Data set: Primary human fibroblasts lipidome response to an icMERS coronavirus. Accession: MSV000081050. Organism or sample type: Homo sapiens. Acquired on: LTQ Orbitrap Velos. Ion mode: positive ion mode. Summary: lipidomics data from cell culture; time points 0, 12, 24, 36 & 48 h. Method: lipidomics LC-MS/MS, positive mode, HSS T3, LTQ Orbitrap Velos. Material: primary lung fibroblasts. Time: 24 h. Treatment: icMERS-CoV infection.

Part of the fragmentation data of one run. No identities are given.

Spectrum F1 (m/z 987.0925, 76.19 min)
strong (>30%): 970.1171
medium (5-30%): 211.1941 223.1485 309.3461 341.4024 396.3484 501.6569 601.6070 676.9038 718.6566 817.0434 833.0514 926.9694 928.1376 943.0848 952.5274 968.5670 969.4775

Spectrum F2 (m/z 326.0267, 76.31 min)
strong (>30%): 132.1392 266.0753 267.1070 290.2898 308.3171 309.2946
medium (5-30%): 123.0644 184.1903 238.1152 240.1409 252.2997 263.1900 265.1524 268.2373 280.3034 284.3265 289.1927 298.2641

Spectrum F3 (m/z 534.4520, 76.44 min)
strong (>30%): 516.6136 517.6570
medium (5-30%): 317.3475 449.7838 458.2270 474.6923 475.7317 476.4603 491.3958 499.4389 526.5131
weak (<5%): 171.0856 197.2020 366.2156 405.4618 414.3494 498.6982 506.7816

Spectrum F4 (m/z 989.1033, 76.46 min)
strong (>30%): 971.2054 972.2016
medium (5-30%): 371.3613 577.6136 681.6708 689.8676 691.8698 705.8425 721.6301 744.5793 780.7442 806.9830 841.1217 872.9956 877.9514 917.7211 925.8961 928.9271

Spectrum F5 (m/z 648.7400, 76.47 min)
strong (>30%): 648.7371
weak (<5%): 340.3946

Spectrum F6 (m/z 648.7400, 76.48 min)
strong (>30%): 630.7188 631.5906

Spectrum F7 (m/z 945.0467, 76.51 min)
strong (>30%): 184.0734
medium (5-30%): 260.1910
weak (<5%): 106.0743 125.8757 183.0275 231.8386 413.0813 569.2955 579.5530 860.8713

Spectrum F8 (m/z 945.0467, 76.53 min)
strong (>30%): 927.0775 928.2368
medium (5-30%): 810.7587 860.6991 881.6976 886.8763
weak (<5%): 440.4012 576.9701 624.4727 636.9423 646.7988 746.4938 763.3967 800.4146 808.7499 883.3146 884.8430 909.5142

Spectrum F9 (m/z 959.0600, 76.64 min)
strong (>30%): 646.7228 959.0614
medium (5-30%): 352.3943 647.7258 650.7155 941.0496 942.0527
weak (<5%): 131.1641 184.0731 257.2573 320.9321 338.3820 594.4975 630.3726 630.4626 632.7071 638.2615 812.2331

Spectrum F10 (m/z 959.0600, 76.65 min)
strong (>30%): 646.8813 647.8687 941.2247 942.2579
medium (5-30%): 899.7570
weak (<5%): 650.9483 924.2324

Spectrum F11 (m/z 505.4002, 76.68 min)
strong (>30%): 487.4647 488.3923
medium (5-30%): 199.1733 256.1655 350.1747 382.8175 398.3399 415.3866 417.1761 435.7888 441.4695 445.3171 447.3531 469.4936 475.3387 489.3232 496.9591 497.5755

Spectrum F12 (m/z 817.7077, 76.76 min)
strong (>30%): 184.0222 799.8469
medium (5-30%): 184.9675 186.1137
weak (<5%): 327.8461 583.5317 685.5325 757.8522 758.7061
